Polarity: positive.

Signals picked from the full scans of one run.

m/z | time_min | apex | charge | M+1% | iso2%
114.966 | 9.28 | 1.3e1 | - | - | -
201.003 | 9.28 | 1.6e1 | - | - | -
139.984 | 9.29 | 3.4e1 | - | - | -
169.981 | 9.30 | 2.0e1 | - | - | -
102.091 | 9.30 | 1.6e1 | - | - | -
201.008 | 9.33 | 1.9e1 | - | - | -
140.963 | 9.33 | 1.1e1 | - | - | -
101.075 | 9.33 | 7.2e0 | - | - | -
111.982 | 9.34 | 3.0e1 | - | - | -
159.967 | 9.34 | 2.1e1 | - | - | -
127.968 | 9.34 | 7.1e0 | - | - | -
143.963 | 9.36 | 2.2e1 | - | - | -
100.012 | 9.36 | 1.0e1 | - | - | -
113.018 | 9.38 | 1.3e1 | - | - | -
213.893 | 9.38 | 9.1e0 | - | - | -
101.509 | 9.38 | 9.1e0 | - | - | -
241.887 | 9.39 | 2.9e1 | - | - | -
158.003 | 9.39 | 1.3e1 | - | - | -
114.967 | 9.40 | 1.1e1 | - | - | -
139.028 | 9.40 | 9.1e0 | - | - | -
113.014 | 9.42 | 1.2e1 | - | - | -
139.987 | 9.45 | 3.2e1 | - | - | -
111.987 | 9.45 | 2.2e1 | - | - | -
115.965 | 9.46 | 2.8e1 | - | - | -
110.018 | 9.47 | 4.5e1 | - | - | -
184.987 | 9.49 | 2.2e1 | - | - | -
159.969 | 9.49 | 1.4e1 | - | - | -
126.958 | 9.49 | 9.1e0 | - | - | -
102.093 | 9.50 | 2.0e1 | - | - | -
158.004 | 9.50 | 1.4e1 | - | - | -
165.989 | 9.50 | 1.3e1 | - | - | -
112.959 | 9.51 | 2.0e1 | - | - | -
137.989 | 9.51 | 1.1e1 | - | - | -
114.974 | 9.52 | 1.3e1 | - | - | -
147.966 | 9.52 | 7.1e0 | - | - | -
169.983 | 9.54 | 1.8e1 | - | - | -
182.983 | 9.55 | 2.7e1 | - | - | -
143.964 | 9.55 | 1.5e1 | - | - | -
243.895 | 9.56 | 1.1e1 | - | - | -
100.509 | 9.57 | 4.1e1 | - | - | -
111.522 | 9.57 | 1.7e1 | - | - | -
156.987 | 9.57 | 1.5e1 | - | - | -
156.963 | 9.58 | 1.1e1 | - | - | -
117.963 | 9.58 | 1.0e1 | - | - | -
159.968 | 9.60 | 1.7e1 | - | - | -
154.994 | 9.61 | 2.3e1 | - | - | -
186.961 | 9.61 | 5.4e1 | - | - | -
159.964 | 9.65 | 1.7e1 | - | - | -
102.011 | 9.65 | 7.7e0 | - | - | -
259.902 | 9.66 | 7.5e0 | - | - | -
130.967 | 9.67 | 5.4e1 | - | - | -
155.993 | 9.67 | 7.1e0 | - | - | -
286.906 | 9.67 | 7.1e0 | - | - | -
115.964 | 9.67 | 2.5e1 | - | - | -
113.017 | 9.67 | 1.1e1 | - | - | -
112.518 | 9.68 | 1.6e1 | - | - | -
100.015 | 9.69 | 8.1e0 | - | - | -
139.990 | 9.70 | 2.9e1 | - | - | -
182.983 | 9.70 | 2.8e1 | - | - | -
112.963 | 9.70 | 1.7e1 | - | - | -
165.990 | 9.70 | 1.1e1 | - | - | -
143.961 | 9.72 | 2.7e1 | - | - | -
153.985 | 9.72 | 7.1e0 | - | - | -
115.968 | 9.73 | 2.9e1 | - | - | -
303.890 | 9.73 | 1.4e1 | - | - | -
113.014 | 9.74 | 1.2e1 | - | - | -
208.942 | 9.74 | 9.1e0 | - | - | -
114.969 | 9.76 | 1.4e1 | - | - | -
158.003 | 9.76 | 1.2e1 | - | - | -
140.996 | 9.76 | 1.2e1 | - | - | -
303.886 | 9.77 | 1.1e1 | - | - | -
182.985 | 9.78 | 3.5e1 | - | - | -
154.992 | 9.78 | 3.0e1 | - | - | -
183.079 | 9.78 | 1.7e1 | - | - | -
112.516 | 9.78 | 1.2e1 | - | - | -
184.986 | 9.82 | 2.0e1 | - | - | -
111.982 | 9.83 | 2.8e1 | - | - | -
130.968 | 9.84 | 5.2e1 | - | - | -
114.971 | 9.85 | 1.0e1 | - | - | -
169.977 | 9.86 | 1.9e1 | - | - | -
185.988 | 9.86 | 1.1e1 | - | - | -
159.970 | 9.87 | 1.6e1 | - | - | -
158.001 | 9.88 | 1.7e1 | - | - | -
112.520 | 9.88 | 1.6e1 | - | - | -
111.521 | 9.89 | 2.6e1 | - | - | -
145.929 | 9.89 | 1.2e1 | - | - | -
102.092 | 9.90 | 1.6e1 | - | - | -
186.960 | 9.91 | 5.5e1 | - | - | -
156.996 | 9.92 | 8.2e0 | - | - | -
144.978 | 9.92 | 8.1e0 | - | - | -
139.990 | 9.94 | 3.2e1 | - | - | -
140.963 | 9.94 | 1.2e1 | - | - | -
112.954 | 9.94 | 1.3e1 | - | - | -
145.934 | 9.95 | 1.0e1 | - | - | -
112.517 | 9.96 | 1.2e1 | - | - | -
100.011 | 9.96 | 1.0e1 | - | - | -
100.962 | 9.96 | 1.0e1 | - | - | -
111.986 | 9.97 | 2.2e1 | - | - | -
158.002 | 9.98 | 1.1e1 | - | - | -
415.212 | 10.00 | 1.5e1 | - | - | -
